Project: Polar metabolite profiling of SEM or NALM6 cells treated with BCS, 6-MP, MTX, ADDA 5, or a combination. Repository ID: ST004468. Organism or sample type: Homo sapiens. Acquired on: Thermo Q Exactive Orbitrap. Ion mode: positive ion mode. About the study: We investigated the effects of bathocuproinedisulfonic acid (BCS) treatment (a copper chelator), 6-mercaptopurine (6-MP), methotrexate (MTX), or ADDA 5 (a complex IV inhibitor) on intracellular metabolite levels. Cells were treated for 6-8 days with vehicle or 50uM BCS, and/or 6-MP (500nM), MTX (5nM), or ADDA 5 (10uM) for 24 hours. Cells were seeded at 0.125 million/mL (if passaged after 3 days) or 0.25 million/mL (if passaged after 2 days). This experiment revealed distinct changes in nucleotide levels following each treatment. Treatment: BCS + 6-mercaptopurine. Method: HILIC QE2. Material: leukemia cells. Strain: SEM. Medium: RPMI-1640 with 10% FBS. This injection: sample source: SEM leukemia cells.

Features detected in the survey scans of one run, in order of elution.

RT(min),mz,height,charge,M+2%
18.82,594.803,1.1e6,-,-
18.82,687.800,1.0e6,-,-
18.82,583.810,1.0e6,-,-
18.82,864.783,9.6e5,-,-
18.82,643.837,9.2e5,-,-
18.82,729.792,7.9e5,-,-
18.82,848.719,7.9e5,-,-
18.82,84.963,7.5e5,-,-
18.82,497.856,6.5e5,-,-
18.82,615.813,5.4e5,-,-
18.82,393.863,4.0e5,-,-
18.82,877.746,3.9e5,-,-
18.82,728.321,3.9e5,-,-
18.82,615.311,3.7e5,-,-
18.82,697.320,3.6e5,-,-
18.82,404.886,3.5e5,-,-
18.82,739.312,3.4e5,-,-
18.82,689.773,3.2e5,-,-
18.82,815.746,3.0e5,-,-
18.82,890.701,3.0e5,-,-
18.82,805.760,2.8e5,-,-
18.82,941.719,2.8e5,-,-
18.82,582.339,2.7e5,-,-
18.82,77.643,2.1e5,-,-
18.82,718.831,1.9e5,-,-
18.82,111.092,1.7e5,-,-
18.82,75.199,1.6e5,-,-
18.84,623.828,1.6e6,-,-
18.84,696.819,1.5e6,-,-
18.84,212.936,1.5e6,-,-
18.84,435.855,1.0e6,-,-
18.84,727.819,1.0e6,-,-
18.84,740.783,6.9e5,-,-
18.84,709.782,6.4e5,-,-
18.84,778.828,6.3e5,-,-
18.84,466.856,5.5e5,-,-
18.84,823.295,4.3e5,-,-
18.84,169.980,4.2e5,-,-
18.84,677.311,4.1e5,-,-
18.84,657.302,4.0e5,-,-
18.84,888.739,3.6e5,-,-
18.84,358.918,3.5e5,-,-
18.84,887.265,3.2e5,-,-
18.84,553.312,2.8e5,-,-
18.84,969.777,2.7e5,-,-
18.84,302.905,2.6e5,-,-
18.84,168.953,2.5e5,-,-
18.84,316.906,1.7e5,-,-
18.87,342.886,1.8e6,-,-
18.87,581.837,1.7e6,-,-
18.87,634.819,1.4e6,-,-
18.87,875.774,9.8e5,-,-
18.87,234.927,8.3e5,-,-
18.87,593.806,7.5e5,-,-
18.87,403.885,6.5e5,-,-
18.87,610.864,5.9e5,-,-
18.87,762.763,5.8e5,-,-
18.87,637.795,5.7e5,-,-
18.87,817.718,5.4e5,-,-
18.87,976.664,4.9e5,-,-
18.87,784.735,4.2e5,-,-
18.87,633.850,4.1e5,-,-
18.87,170.950,3.9e5,-,-
18.87,422.885,3.9e5,-,-
18.87,572.821,3.6e5,-,-
18.87,781.302,3.6e5,-,-
18.87,666.321,3.2e5,-,-
18.87,465.886,3.1e5,-,-
18.87,708.312,3.1e5,-,-
18.87,139.123,2.8e5,-,-
18.87,865.284,2.8e5,-,-
18.87,75.200,2.8e5,-,-
18.87,862.810,2.8e5,-,-
18.87,572.851,2.7e5,-,-
18.87,72.758,2.5e5,-,-
18.87,926.784,2.3e5,-,-
18.87,688.301,2.2e5,-,-
18.87,610.768,2.2e5,-,-
18.87,646.311,1.9e5,-,-
18.87,466.886,1.7e5,-,-
18.87,91.421,1.6e5,-,-
18.89,948.765,8.6e5,-,-
18.89,694.846,8.6e5,-,-
18.89,477.846,6.0e5,-,-
18.89,119.086,5.7e5,-,-
18.89,731.752,5.5e5,-,-
18.89,169.949,5.0e5,-,-
18.89,128.992,4.9e5,-,-
18.89,758.818,4.4e5,-,-
18.89,294.873,3.9e5,-,-
18.89,317.916,2.6e5,-,-
18.89,425.286,2.4e5,-,-
18.89,531.330,2.0e5,-,-
18.89,125.071,1.7e5,-,-
18.92,398.840,8.0e5,-,-
18.92,84.964,6.5e5,-,-
18.92,426.868,3.4e5,-,-
18.92,635.320,3.4e5,-,-
18.92,297.921,3.1e5,-,-
18.92,447.347,3.0e5,-,-
